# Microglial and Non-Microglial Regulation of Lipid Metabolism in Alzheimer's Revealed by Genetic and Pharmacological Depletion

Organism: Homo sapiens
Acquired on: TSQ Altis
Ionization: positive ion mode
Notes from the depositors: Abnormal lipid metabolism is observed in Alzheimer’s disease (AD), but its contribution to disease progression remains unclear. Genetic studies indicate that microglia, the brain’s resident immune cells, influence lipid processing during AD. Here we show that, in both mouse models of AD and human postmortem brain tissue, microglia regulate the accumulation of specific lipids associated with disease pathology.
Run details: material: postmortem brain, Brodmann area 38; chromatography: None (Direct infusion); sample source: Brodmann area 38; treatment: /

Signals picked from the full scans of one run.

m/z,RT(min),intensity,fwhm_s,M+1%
424.2,0.91,6.9e4,3,-
516.3,0.91,6.6e4,4,-
514.1,0.91,5.3e4,6,-
439.7,0.91,2.4e4,4,-
481.3,0.91,1.9e4,6,-
534.1,0.92,1.1e5,6,-
444.2,0.92,1.0e5,3,26
533.3,0.92,9.9e4,2,-
529.4,0.92,9.4e4,14,48
524.3,0.92,9.2e4,6,-
540.3,0.92,8.9e4,4,-
523.2,0.92,8.5e4,6,-
526.5,0.92,8.2e4,3,-
455.1,0.92,7.4e4,3,-
530.2,0.92,7.1e4,7,-
441.2,0.92,6.6e4,7,-
432.1,0.92,5.8e4,3,-
443.3,0.92,4.6e4,4,-
479.2,0.92,4.3e4,6,-
525.8,0.92,3.4e4,4,-
450.5,0.92,1.8e4,5,-
440.4,0.92,1.5e4,4,-
357.3,0.94,9.4e4,2,-
298.2,0.94,8.6e4,3,-
358.2,0.94,8.2e4,2,-
398.2,0.94,5.4e4,4,-
231.1,0.94,4.9e4,3,-
228.1,0.95,9.8e4,3,-
547.3,0.95,9.5e4,4,-
572.3,0.95,9.4e4,3,-
542.8,0.95,9.2e4,5,-
570.8,0.95,8.5e4,6,-
226.0,0.95,8.5e4,4,-
549.6,0.95,8.5e4,3,-
555.4,0.95,7.9e4,5,-
539.6,0.95,7.6e4,6,-
371.1,0.96,9.2e4,2,-
376.3,0.96,6.6e4,3,-
374.2,0.96,4.0e4,4,-
435.7,0.96,3.1e4,6,-
507.4,0.98,8.2e4,3,-
447.2,0.98,6.4e4,7,-
248.0,0.98,5.6e4,3,-
330.2,0.98,5.3e4,3,-
347.1,0.98,5.3e4,3,-
452.3,0.98,4.5e4,2,-
505.9,0.98,3.4e4,3,-
